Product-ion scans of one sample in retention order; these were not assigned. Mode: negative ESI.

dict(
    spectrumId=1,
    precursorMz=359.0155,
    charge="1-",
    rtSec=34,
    peaks={126.9043: 6, 134.9714: 4, 156.8752: 4, 173.0137: 9, 174.9943: 15, 194.0652: 3, 201.0262: 32, 202.0267: 5, 202.9836: 3, 216.7897: 9, 216.8580: 4, 217.0037: 100, 218.0063: 4, 218.7922: 4}
)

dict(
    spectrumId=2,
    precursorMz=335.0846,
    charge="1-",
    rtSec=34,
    peaks={101.0253: 39, 126.9073: 49, 141.0050: 100, 192.9577: 83, 234.7710: 40, 236.7663: 51, 275.0633: 68}
)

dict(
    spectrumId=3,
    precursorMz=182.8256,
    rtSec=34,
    peaks={182.8256: 100}
)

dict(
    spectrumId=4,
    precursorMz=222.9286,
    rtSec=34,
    peaks={126.9054: 48, 141.0178: 100}
)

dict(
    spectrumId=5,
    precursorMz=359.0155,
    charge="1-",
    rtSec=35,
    peaks={157.0374: 6, 172.8408: 3, 172.8524: 2, 173.0133: 14, 174.9931: 11, 201.0267: 26, 202.0268: 8, 202.9898: 2, 214.8617: 3, 217.0037: 100, 218.0084: 5}
)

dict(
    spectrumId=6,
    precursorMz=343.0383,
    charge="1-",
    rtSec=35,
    peaks={143.0198: 2, 157.0359: 11, 158.0354: 2, 201.0255: 100, 201.8822: 2, 202.0269: 9, 202.9880: 4, 203.0269: 3, 217.7704: 2}
)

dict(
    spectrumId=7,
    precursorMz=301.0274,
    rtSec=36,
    peaks={115.0264: 10, 159.0150: 100, 160.0171: 17, 173.8225: 8, 201.0242: 27, 218.0070: 10}
)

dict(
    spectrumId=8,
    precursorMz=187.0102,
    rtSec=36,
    peaks={141.0054: 100, 159.0145: 88, 160.0215: 64}
)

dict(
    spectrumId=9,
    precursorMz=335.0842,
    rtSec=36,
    peaks={141.0046: 100, 173.0290: 31, 176.9817: 52, 178.9774: 29, 192.9589: 94, 194.9563: 43, 253.0927: 44, 254.9274: 26, 275.0650: 94}
)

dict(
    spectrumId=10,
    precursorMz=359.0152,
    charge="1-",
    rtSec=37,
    peaks={157.0360: 6, 172.8425: 3, 173.0126: 7, 174.9930: 15, 201.0258: 36, 201.0504: 3, 202.0279: 4, 202.9885: 3, 217.0042: 100, 218.0057: 7, 290.9310: 3, 332.9866: 3}
)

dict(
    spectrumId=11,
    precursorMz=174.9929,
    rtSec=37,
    peaks={132.9810: 100}
)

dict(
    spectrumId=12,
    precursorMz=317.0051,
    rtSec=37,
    peaks={159.0156: 88, 160.0161: 17, 174.9931: 54, 176.9788: 19, 217.0041: 100}
)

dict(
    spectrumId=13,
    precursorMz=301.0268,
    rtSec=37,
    peaks={115.0248: 20, 146.9975: 10, 159.0150: 100, 160.0178: 24, 160.9739: 13, 201.0257: 39, 218.0040: 23, 274.9941: 11}
)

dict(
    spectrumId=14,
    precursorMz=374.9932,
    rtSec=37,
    peaks={173.0120: 28, 174.9921: 25, 217.0020: 100, 218.0058: 15, 292.9609: 16}
)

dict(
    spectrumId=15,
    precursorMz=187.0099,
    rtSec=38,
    peaks={141.0001: 70, 143.0198: 69, 159.0149: 100}
)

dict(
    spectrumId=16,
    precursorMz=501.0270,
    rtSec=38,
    peaks={201.0248: 37, 202.0240: 8, 217.0040: 100, 359.0151: 19}
)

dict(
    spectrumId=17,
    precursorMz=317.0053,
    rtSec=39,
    peaks={115.0245: 20, 159.0151: 100, 160.0175: 15, 173.0125: 22, 174.9919: 51, 201.0252: 17, 217.0036: 70, 218.0078: 15}
)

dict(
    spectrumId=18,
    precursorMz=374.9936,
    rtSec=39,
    peaks={173.0127: 21, 174.9909: 15, 217.0036: 100, 218.0033: 7}
)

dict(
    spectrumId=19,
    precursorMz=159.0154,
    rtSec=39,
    peaks={115.0262: 100}
)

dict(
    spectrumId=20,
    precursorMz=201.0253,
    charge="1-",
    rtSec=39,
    peaks={113.0447: 27, 157.0356: 100, 158.0401: 14, 159.0137: 13, 201.0240: 18}
)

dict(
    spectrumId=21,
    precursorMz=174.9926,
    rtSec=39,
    peaks={132.9832: 100}
)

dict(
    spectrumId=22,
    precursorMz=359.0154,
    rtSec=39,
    peaks={156.9820: 5, 157.0367: 5, 173.0156: 12, 174.9933: 14, 201.0236: 28, 202.0279: 8, 203.0245: 4, 217.0032: 100, 218.0049: 4, 268.9753: 4}
)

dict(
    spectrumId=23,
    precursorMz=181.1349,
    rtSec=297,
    peaks={100.9736: 100}
)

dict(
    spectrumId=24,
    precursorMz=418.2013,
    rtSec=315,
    peaks={163.0869: 76, 418.1982: 100}
)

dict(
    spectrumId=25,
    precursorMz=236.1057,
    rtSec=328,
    peaks={192.1170: 100}
)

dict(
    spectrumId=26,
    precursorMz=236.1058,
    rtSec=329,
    peaks={177.0946: 100, 192.1133: 75}
)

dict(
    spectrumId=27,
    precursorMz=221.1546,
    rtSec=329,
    peaks={221.1559: 100}
)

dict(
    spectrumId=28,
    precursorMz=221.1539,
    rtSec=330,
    peaks={220.1467: 42, 221.1555: 100}
)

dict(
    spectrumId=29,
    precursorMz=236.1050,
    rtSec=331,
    peaks={135.0446: 48, 177.0916: 100}
)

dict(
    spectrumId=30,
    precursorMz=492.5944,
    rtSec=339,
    peaks={100.9856: 26, 239.8393: 26, 240.8318: 41, 240.8362: 42, 250.7562: 65, 252.7505: 100}
)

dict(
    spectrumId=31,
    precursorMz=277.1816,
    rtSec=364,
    peaks={205.1640: 26, 277.1818: 100}
)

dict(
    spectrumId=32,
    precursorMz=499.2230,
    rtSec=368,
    peaks={400.8607: 13, 499.2255: 100}
)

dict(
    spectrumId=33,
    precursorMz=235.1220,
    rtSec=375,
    peaks={177.0925: 100, 207.1392: 68, 235.1216: 77}
)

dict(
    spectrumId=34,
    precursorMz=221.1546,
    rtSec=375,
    peaks={221.1502: 100}
)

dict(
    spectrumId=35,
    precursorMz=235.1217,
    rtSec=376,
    peaks={177.0530: 36, 177.0925: 100, 207.1373: 36}
)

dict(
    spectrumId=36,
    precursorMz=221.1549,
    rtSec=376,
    peaks={182.9224: 29, 221.1549: 100}
)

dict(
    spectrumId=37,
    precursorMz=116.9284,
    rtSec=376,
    peaks={100.9264: 75, 116.9285: 100}
)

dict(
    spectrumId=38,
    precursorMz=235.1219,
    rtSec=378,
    peaks={177.0931: 100, 218.0952: 30, 235.1218: 76}
)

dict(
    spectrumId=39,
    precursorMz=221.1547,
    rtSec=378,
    peaks={221.1517: 100}
)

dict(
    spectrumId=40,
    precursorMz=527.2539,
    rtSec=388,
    peaks={527.2512: 100}
)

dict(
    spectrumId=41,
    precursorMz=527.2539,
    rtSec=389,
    peaks={516.7272: 6, 527.2538: 100}
)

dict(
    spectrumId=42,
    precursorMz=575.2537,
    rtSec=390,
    peaks={225.0054: 14, 575.2515: 100}
)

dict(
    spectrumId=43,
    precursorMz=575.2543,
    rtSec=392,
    peaks={252.7547: 9, 575.2553: 100}
)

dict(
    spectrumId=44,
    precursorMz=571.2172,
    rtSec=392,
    peaks={204.9762: 96, 204.9845: 100, 228.9847: 73, 246.9907: 80, 353.1426: 71, 361.0153: 77, 395.1501: 82}
)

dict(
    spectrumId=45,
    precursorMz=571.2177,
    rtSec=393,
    peaks={122.9766: 34, 164.9858: 37, 204.9789: 99, 228.9812: 53, 246.9933: 100, 353.1371: 47, 395.1462: 47, 415.1771: 34}
)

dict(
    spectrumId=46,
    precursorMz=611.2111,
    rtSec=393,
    peaks={277.1820: 43, 343.0041: 63, 383.0010: 57, 395.1422: 43, 401.0120: 39, 527.2521: 60, 528.2568: 100}
)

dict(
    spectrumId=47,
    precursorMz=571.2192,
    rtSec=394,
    peaks={182.9974: 80, 246.9907: 46, 277.1870: 40, 303.0162: 45, 321.0252: 28, 361.0157: 28, 395.1497: 100}
)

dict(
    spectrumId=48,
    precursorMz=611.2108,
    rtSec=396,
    peaks={395.1471: 62, 527.2551: 100, 528.2598: 63}
)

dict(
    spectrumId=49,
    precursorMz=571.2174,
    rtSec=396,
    peaks={122.9753: 71, 182.9965: 46, 204.9810: 69, 228.9782: 23, 246.9894: 49, 303.0138: 36, 321.0261: 39, 353.1310: 23, 395.1479: 100, 396.1546: 25}
)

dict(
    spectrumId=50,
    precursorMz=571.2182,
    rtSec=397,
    peaks={102.9461: 34, 122.9744: 24, 144.9562: 32, 152.9865: 30, 182.9973: 64, 204.9792: 35, 246.9859: 23, 303.0181: 44, 321.0319: 45, 354.1394: 27, 395.1486: 100}
)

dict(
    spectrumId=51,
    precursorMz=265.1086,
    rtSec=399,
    peaks={265.1487: 100}
)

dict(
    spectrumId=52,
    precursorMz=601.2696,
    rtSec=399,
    peaks={101.0256: 19, 601.2713: 100}
)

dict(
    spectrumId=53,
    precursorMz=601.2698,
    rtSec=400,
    peaks={299.0463: 15, 601.2681: 100}
)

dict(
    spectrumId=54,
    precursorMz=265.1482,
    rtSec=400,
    peaks={154.6586: 23, 265.1485: 100}
)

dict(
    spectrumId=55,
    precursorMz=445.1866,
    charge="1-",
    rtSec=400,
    peaks={253.0425: 100}
)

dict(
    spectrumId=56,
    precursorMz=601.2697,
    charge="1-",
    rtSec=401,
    peaks={193.6014: 6, 299.0420: 6, 601.2698: 100}
)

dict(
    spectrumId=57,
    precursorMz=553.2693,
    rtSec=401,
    peaks={164.9871: 11, 301.0407: 18, 553.2704: 100}
)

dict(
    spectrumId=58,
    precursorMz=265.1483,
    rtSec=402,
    peaks={265.1504: 100}
)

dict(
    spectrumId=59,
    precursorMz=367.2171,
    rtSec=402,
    peaks={254.8845: 19, 349.2038: 27, 367.2153: 100}
)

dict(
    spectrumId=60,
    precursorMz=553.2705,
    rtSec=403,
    peaks={126.9066: 11, 225.0099: 11, 301.0471: 12, 327.0824: 11, 553.2690: 100}
)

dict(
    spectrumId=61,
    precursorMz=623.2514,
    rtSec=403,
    peaks={225.0051: 5, 227.2007: 6, 299.0448: 100, 300.0476: 6, 301.0379: 9}
)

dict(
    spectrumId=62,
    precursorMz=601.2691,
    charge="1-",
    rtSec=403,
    peaks={299.0413: 3, 300.0415: 2, 601.2696: 100}
)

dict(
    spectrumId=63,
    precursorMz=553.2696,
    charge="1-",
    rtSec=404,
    peaks={225.0048: 6, 553.2681: 100}
)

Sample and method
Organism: Asparagopsis taxiformis
Mass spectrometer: Bruker timsTOF
Sample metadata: material: gametophyte thalli; sampling year: 2022; time: Fall; site: Shikmona; fractiontype: I'
Study: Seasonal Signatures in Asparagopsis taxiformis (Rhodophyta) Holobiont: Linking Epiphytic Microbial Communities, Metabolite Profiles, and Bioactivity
